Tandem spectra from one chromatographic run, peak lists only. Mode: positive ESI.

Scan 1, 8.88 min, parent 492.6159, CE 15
VERY STRONG (> 70 %) at m/z 127.037	198.005	242.845	424.808	453.679.
STRONG (30–70 %) at m/z 183.101	184.889	255.998	287.136	402.318	405.259	427.131	472.026	474.907.

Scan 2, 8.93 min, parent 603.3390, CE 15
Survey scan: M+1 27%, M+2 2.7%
VERY STRONG (> 70 %) at m/z 603.338.
STRONG (30–70 %) at m/z 569.301	573.342.
MEDIUM (10–30 %) at m/z 258.248	264.842	271.152	323.085	334.814	397.173	463.244	515.117	529.028	537.278	573.955.

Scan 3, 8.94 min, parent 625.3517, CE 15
VERY STRONG (> 70 %) at m/z 625.347.
STRONG (30–70 %) at m/z 133.086	323.864	392.316.
MEDIUM (10–30 %) at m/z 184.981	215.031	242.182	383.889	407.282	442.778	490.122	568.295	595.331	595.362.

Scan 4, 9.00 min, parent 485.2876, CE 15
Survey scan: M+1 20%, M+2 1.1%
VERY STRONG (> 70 %) at m/z 485.287.
STRONG (30–70 %) at m/z 161.842.
MEDIUM (10–30 %) at m/z 119.890.
WEAK (≤ 10 %) at m/z 126.119	162.897	183.055	216.833	313.997	314.187	321.183	343.229	356.861	461.374	480.798.

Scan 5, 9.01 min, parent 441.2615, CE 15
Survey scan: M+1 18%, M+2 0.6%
VERY STRONG (> 70 %) at m/z 441.261.
MEDIUM (10–30 %) at m/z 298.982.
WEAK (≤ 10 %) at m/z 113.054	128.041	155.067	169.087	243.119	259.116	287.148	331.172	331.653	419.228	421.355	434.237.

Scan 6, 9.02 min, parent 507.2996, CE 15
VERY STRONG (> 70 %) at m/z 507.298.
WEAK (≤ 10 %) at m/z 147.994	155.961	161.060	227.200	253.899	255.218	305.766	367.014	392.890	400.320	418.355	454.266	505.757.

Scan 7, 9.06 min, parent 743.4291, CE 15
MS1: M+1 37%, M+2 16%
VERY STRONG (> 70 %) at m/z 743.430.
WEAK (≤ 10 %) at m/z 185.073	379.652	435.701	466.753	475.210	527.042	569.443	644.779	646.394	660.390	664.240	711.519	722.349.

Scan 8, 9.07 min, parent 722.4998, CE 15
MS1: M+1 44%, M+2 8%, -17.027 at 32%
VERY STRONG (> 70 %) at m/z 722.502.
STRONG (30–70 %) at m/z 121.064	147.080	291.224	674.538	705.472.
MEDIUM (10–30 %) at m/z 175.096	292.232	315.190	526.865	631.764	639.391	653.886	684.543.

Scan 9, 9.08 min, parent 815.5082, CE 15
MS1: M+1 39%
VERY STRONG (> 70 %) at m/z 815.509.
MEDIUM (10–30 %) at m/z 350.734.
WEAK (≤ 10 %) at m/z 282.842	420.783	465.342	501.929	583.262	594.338	609.563	638.645	735.950	755.746	779.407	783.474.

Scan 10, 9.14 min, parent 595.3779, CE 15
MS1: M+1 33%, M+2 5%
VERY STRONG (> 70 %) at m/z 595.377.
WEAK (≤ 10 %) at m/z 105.068	121.065	149.105	199.095	240.919	259.117	320.791	409.964	463.249	509.274	509.970	511.285	550.722.

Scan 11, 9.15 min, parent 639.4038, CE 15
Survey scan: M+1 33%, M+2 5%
VERY STRONG (> 70 %) at m/z 639.404.
WEAK (≤ 10 %) at m/z 186.883	199.090	311.293	311.298	332.225	344.802	366.791	398.948	447.477	507.556	554.298	600.634	626.513.

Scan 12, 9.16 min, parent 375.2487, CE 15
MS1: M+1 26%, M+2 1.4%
VERY STRONG (> 70 %) at m/z 375.244	375.253.
MEDIUM (10–30 %) at m/z 160.976	164.924	249.110	253.146	263.129	290.162	292.184	296.172	342.807	343.120	345.311	347.217.

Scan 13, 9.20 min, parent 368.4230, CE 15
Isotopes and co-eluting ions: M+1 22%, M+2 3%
VERY STRONG (> 70 %) at m/z 368.421.
MEDIUM (10–30 %) at m/z 170.968	184.889.
WEAK (≤ 10 %) at m/z 110.072	114.050	132.086	180.905	219.849	260.177	288.723	291.782	327.082	347.253	362.207.

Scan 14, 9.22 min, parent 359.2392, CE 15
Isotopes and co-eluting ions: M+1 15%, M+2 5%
VERY STRONG (> 70 %) at m/z 359.235.
MEDIUM (10–30 %) at m/z 221.011	242.043	307.278	315.145.
WEAK (≤ 10 %) at m/z 119.082	140.064	196.111	256.226	340.301	341.001.

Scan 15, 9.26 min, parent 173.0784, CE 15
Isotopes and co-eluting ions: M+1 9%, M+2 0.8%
VERY STRONG (> 70 %) at m/z 105.068	160.074.
STRONG (30–70 %) at m/z 117.056	129.072	132.082	133.063	145.085	145.092	171.114.

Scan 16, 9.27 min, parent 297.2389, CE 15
VERY STRONG (> 70 %) at m/z 297.239.
MEDIUM (10–30 %) at m/z 170.863	178.965	181.900	266.166	266.190.
WEAK (≤ 10 %) at m/z 102.031	184.175	196.190	214.132	217.882	218.277	229.142	266.104.

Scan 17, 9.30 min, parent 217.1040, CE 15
VERY STRONG (> 70 %) at m/z 115.056	129.044	148.087.
STRONG (30–70 %) at m/z 109.076	116.064	120.085	135.080	143.073	159.091	175.053	177.139	200.877	204.080.

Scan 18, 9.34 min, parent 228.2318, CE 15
VERY STRONG (> 70 %) at m/z 127.105	169.073	188.120.
STRONG (30–70 %) at m/z 107.062	135.098	143.089	147.069	173.096	189.112	228.233.
MEDIUM (10–30 %) at m/z 148.088	151.985.

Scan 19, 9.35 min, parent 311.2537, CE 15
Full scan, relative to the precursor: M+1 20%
VERY STRONG (> 70 %) at m/z 311.253.
MEDIUM (10–30 %) at m/z 133.075	144.102	159.999	182.896	184.889	211.082	224.113	226.270	240.040	253.153	265.100	271.162	297.186.

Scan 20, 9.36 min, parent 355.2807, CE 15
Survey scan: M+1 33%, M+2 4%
VERY STRONG (> 70 %) at m/z 355.279.
WEAK (≤ 10 %) at m/z 111.960	163.000	190.917	210.876	216.833	229.158	236.103	253.149	257.185	272.145	274.139	287.214	326.971.

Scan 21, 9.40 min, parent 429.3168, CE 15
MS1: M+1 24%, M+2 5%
VERY STRONG (> 70 %) at m/z 429.316.
WEAK (≤ 10 %) at m/z 311.293.

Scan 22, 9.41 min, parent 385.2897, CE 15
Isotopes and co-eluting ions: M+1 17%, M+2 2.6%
VERY STRONG (> 70 %) at m/z 385.291.
WEAK (≤ 10 %) at m/z 184.891	348.802	360.196.

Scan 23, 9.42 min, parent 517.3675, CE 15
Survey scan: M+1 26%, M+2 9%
VERY STRONG (> 70 %) at m/z 517.370.
STRONG (30–70 %) at m/z 403.257	517.361.
MEDIUM (10–30 %) at m/z 106.950	163.192	173.081	258.823	312.829	338.843	338.860	347.786	390.829	473.018	487.524.

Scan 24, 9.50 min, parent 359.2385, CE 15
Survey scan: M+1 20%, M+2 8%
VERY STRONG (> 70 %) at m/z 359.241.
MEDIUM (10–30 %) at m/z 184.994.
WEAK (≤ 10 %) at m/z 155.084	186.017	225.114	232.074	249.013	293.968	303.133	303.144	304.192	313.196	318.251	330.043.

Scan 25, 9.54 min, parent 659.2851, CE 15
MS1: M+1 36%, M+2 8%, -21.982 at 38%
VERY STRONG (> 70 %) at m/z 391.188.
STRONG (30–70 %) at m/z 407.158.
MEDIUM (10–30 %) at m/z 139.039	231.155	252.875	370.129	397.302	420.924	433.332	459.166	510.389	571.849	580.641	659.290.

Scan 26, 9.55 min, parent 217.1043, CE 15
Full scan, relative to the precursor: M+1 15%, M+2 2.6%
VERY STRONG (> 70 %) at m/z 109.079	145.826.
STRONG (30–70 %) at m/z 148.071.
MEDIUM (10–30 %) at m/z 107.071	146.073	150.102	151.938	160.085	161.093	173.102	178.079	182.094	200.105	205.083.

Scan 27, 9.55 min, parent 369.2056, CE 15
VERY STRONG (> 70 %) at m/z 301.957	327.225	369.209.
STRONG (30–70 %) at m/z 126.973	145.009	232.812	325.330	361.804.
MEDIUM (10–30 %) at m/z 132.103	138.980	145.102	184.890	232.803	266.137.

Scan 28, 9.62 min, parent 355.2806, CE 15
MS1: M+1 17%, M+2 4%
VERY STRONG (> 70 %) at m/z 355.280.
WEAK (≤ 10 %) at m/z 133.039	158.974	168.892	223.031	236.967	241.122	278.283	313.118	315.157	317.210	338.838	340.973	351.977.

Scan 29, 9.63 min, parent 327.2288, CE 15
VERY STRONG (> 70 %) at m/z 176.855	209.130	222.863	263.033	276.773.
STRONG (30–70 %) at m/z 107.064	162.100	184.890	185.207	194.128	239.154	278.760	308.201.

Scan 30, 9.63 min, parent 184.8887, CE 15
VERY STRONG (> 70 %) at m/z 131.056	161.073.
STRONG (30–70 %) at m/z 107.072	126.090	127.042	172.085.

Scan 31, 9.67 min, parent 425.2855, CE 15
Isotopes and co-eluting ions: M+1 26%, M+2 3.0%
VERY STRONG (> 70 %) at m/z 425.285.
WEAK (≤ 10 %) at m/z 173.904	182.150	184.890	185.894	188.145	309.277	309.286	330.873	357.154	368.189	382.215	395.800	422.379.

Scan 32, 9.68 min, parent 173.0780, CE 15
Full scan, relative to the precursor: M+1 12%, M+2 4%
VERY STRONG (> 70 %) at m/z 143.072	157.044	159.097.
STRONG (30–70 %) at m/z 115.087	130.065	131.067	132.090	133.078	144.078	145.090	158.069	161.082.

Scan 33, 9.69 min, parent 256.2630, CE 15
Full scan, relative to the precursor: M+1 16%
VERY STRONG (> 70 %) at m/z 256.261.
STRONG (30–70 %) at m/z 133.074	160.100	176.084.
MEDIUM (10–30 %) at m/z 100.115	115.057	120.079	134.094	165.068	175.097	179.116	198.986	212.146	216.071.

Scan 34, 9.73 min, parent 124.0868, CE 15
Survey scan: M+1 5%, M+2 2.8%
VERY STRONG (> 70 %) at m/z 124.087.
MEDIUM (10–30 %) at m/z 106.064.

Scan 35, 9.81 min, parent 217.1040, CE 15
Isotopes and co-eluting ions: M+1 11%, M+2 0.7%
VERY STRONG (> 70 %) at m/z 144.079	152.864	161.094	165.876	174.100	189.044.
STRONG (30–70 %) at m/z 107.068	114.978	128.060	133.079	171.083	175.157	176.129	200.105.

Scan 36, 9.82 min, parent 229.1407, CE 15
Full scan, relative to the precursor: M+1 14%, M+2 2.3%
VERY STRONG (> 70 %) at m/z 229.143.
STRONG (30–70 %) at m/z 105.044	118.063	131.085	160.046	186.103	215.124.
MEDIUM (10–30 %) at m/z 113.038	131.070	145.075	145.105	146.084	148.084	188.116.

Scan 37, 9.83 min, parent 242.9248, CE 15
VERY STRONG (> 70 %) at m/z 105.045	131.061	132.085	133.065	144.055	187.128	189.081.
STRONG (30–70 %) at m/z 103.027	160.091	165.084	190.099	190.998	204.113	228.077.

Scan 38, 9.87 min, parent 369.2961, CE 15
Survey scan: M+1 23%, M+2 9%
VERY STRONG (> 70 %) at m/z 369.296.
MEDIUM (10–30 %) at m/z 122.923	157.104	318.763	328.961.
WEAK (≤ 10 %) at m/z 121.064	123.027	234.155	234.981	252.123	296.927	301.093	315.723	330.172.

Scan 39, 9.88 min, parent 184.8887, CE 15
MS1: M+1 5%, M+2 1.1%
VERY STRONG (> 70 %) at m/z 151.023	172.088.
STRONG (30–70 %) at m/z 142.064	145.075	173.092.

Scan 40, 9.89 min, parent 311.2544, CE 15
VERY STRONG (> 70 %) at m/z 184.889	311.258.
STRONG (30–70 %) at m/z 144.097	172.088	200.862	237.091.
MEDIUM (10–30 %) at m/z 149.070.

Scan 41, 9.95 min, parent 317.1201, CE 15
VERY STRONG (> 70 %) at m/z 317.117.
STRONG (30–70 %) at m/z 184.888	244.201.
MEDIUM (10–30 %) at m/z 121.086	127.886	146.036	173.032	174.092	211.117	260.279	271.098	300.711	304.680	310.096.

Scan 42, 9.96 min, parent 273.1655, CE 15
VERY STRONG (> 70 %) at m/z 273.168.
MEDIUM (10–30 %) at m/z 235.125.
WEAK (≤ 10 %) at m/z 119.075	127.057	141.927	148.114	165.071	167.072	181.088	201.040	215.092	230.084	267.050.

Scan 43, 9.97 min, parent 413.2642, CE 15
VERY STRONG (> 70 %) at m/z 399.009.
STRONG (30–70 %) at m/z 175.074	184.891	210.996	216.838	234.101	242.080	367.131	372.224	374.023	396.229	403.040	413.261.
MEDIUM (10–30 %) at m/z 317.039.

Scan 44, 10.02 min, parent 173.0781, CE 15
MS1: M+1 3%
VERY STRONG (> 70 %) at m/z 132.079.
STRONG (30–70 %) at m/z 105.042	117.071	127.057	142.045	146.079	152.114	154.065	158.093	161.095	173.075.

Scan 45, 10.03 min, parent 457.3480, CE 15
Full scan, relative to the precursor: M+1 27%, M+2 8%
VERY STRONG (> 70 %) at m/z 457.346.
WEAK (≤ 10 %) at m/z 184.889	252.875	257.224	273.063	311.300	311.344	321.111	325.142	339.320	351.084	386.220	402.348	438.044.

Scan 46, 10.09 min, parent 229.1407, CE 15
VERY STRONG (> 70 %) at m/z 229.140.
STRONG (30–70 %) at m/z 147.087	187.057	189.115	190.133	196.100	202.095.
MEDIUM (10–30 %) at m/z 136.071	141.068	148.084	158.099	163.098	172.072	174.129.

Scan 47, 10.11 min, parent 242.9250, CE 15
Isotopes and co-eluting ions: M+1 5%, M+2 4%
VERY STRONG (> 70 %) at m/z 105.044	106.061	115.053	119.058	138.877	168.092	226.075.
STRONG (30–70 %) at m/z 108.080	150.049	188.135	191.081	196.112	201.111	201.118.

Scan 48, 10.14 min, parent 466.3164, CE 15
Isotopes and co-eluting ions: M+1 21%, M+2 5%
VERY STRONG (> 70 %) at m/z 466.319.
MEDIUM (10–30 %) at m/z 341.340	372.414	379.125	385.252	451.336.
WEAK (≤ 10 %) at m/z 137.133	322.057	327.148	371.084	429.202	434.093	438.937	441.227.

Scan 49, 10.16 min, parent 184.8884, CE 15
VERY STRONG (> 70 %) at m/z 143.038	160.091	172.064.
STRONG (30–70 %) at m/z 130.065	131.071	142.078	145.077	156.083	167.064	171.078.

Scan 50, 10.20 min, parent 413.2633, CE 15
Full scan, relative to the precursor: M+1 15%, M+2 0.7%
VERY STRONG (> 70 %) at m/z 297.277.
STRONG (30–70 %) at m/z 229.146	231.123	241.006	317.261	358.253	380.364.
MEDIUM (10–30 %) at m/z 105.071	122.925	184.892	246.069	250.801	315.137	375.796.

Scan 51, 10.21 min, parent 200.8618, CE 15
VERY STRONG (> 70 %) at m/z 125.879	186.104.
STRONG (30–70 %) at m/z 120.054	147.076	160.084	161.107	171.098	171.108	173.078	174.100	189.100.
MEDIUM (10–30 %) at m/z 122.961.

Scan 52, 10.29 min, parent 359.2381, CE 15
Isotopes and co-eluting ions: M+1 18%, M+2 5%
VERY STRONG (> 70 %) at m/z 359.239.
WEAK (≤ 10 %) at m/z 136.074	149.022	185.064	185.892	199.876	240.269	284.970	289.287	299.915	320.138	326.374	343.245	349.345.

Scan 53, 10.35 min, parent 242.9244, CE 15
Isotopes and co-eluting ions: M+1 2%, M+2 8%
VERY STRONG (> 70 %) at m/z 108.068	135.181	144.080	146.081	170.080	173.078	180.177.
STRONG (30–70 %) at m/z 109.074	116.049	174.009	186.093	188.117	217.087	240.837.

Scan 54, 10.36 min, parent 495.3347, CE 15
VERY STRONG (> 70 %) at m/z 495.333.
WEAK (≤ 10 %) at m/z 107.914	122.921	158.964	185.988	273.225	300.987	302.171	302.942	307.188	317.115	327.078	427.211	451.434.

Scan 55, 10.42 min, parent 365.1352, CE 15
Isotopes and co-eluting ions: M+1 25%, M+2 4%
VERY STRONG (> 70 %) at m/z 175.153	184.892	222.904	281.048	291.265	324.982	326.000.
STRONG (30–70 %) at m/z 131.114	159.108	238.251	346.254.

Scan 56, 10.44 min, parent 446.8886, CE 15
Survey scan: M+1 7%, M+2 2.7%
VERY STRONG (> 70 %) at m/z 106.951	379.938	399.098.
STRONG (30–70 %) at m/z 137.005	184.883	262.856	262.866	265.008	389.151.
MEDIUM (10–30 %) at m/z 209.054	242.893	246.985	311.121	377.224.

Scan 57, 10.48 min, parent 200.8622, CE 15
VERY STRONG (> 70 %) at m/z 128.063	131.062	175.120	186.110	188.137.
STRONG (30–70 %) at m/z 119.085	122.074	148.073	158.095	160.088	176.116	184.111	186.089.

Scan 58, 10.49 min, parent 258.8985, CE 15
VERY STRONG (> 70 %) at m/z 136.080	218.154.
STRONG (30–70 %) at m/z 119.062	143.063	143.084	145.076	158.070	172.112	176.111	176.222	191.142	201.113	215.150	218.138.

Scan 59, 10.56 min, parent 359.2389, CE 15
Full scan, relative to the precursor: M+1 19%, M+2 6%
VERY STRONG (> 70 %) at m/z 359.238.
WEAK (≤ 10 %) at m/z 112.049	113.072	119.087	157.085	201.046	260.120	308.169	313.203	334.165.

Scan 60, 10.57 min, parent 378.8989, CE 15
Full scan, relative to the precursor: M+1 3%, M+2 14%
VERY STRONG (> 70 %) at m/z 143.010	158.966	194.079	224.887	233.077	243.047	264.168	292.206	311.125	350.289	359.285.

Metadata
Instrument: Waters SYNAPT G2-S
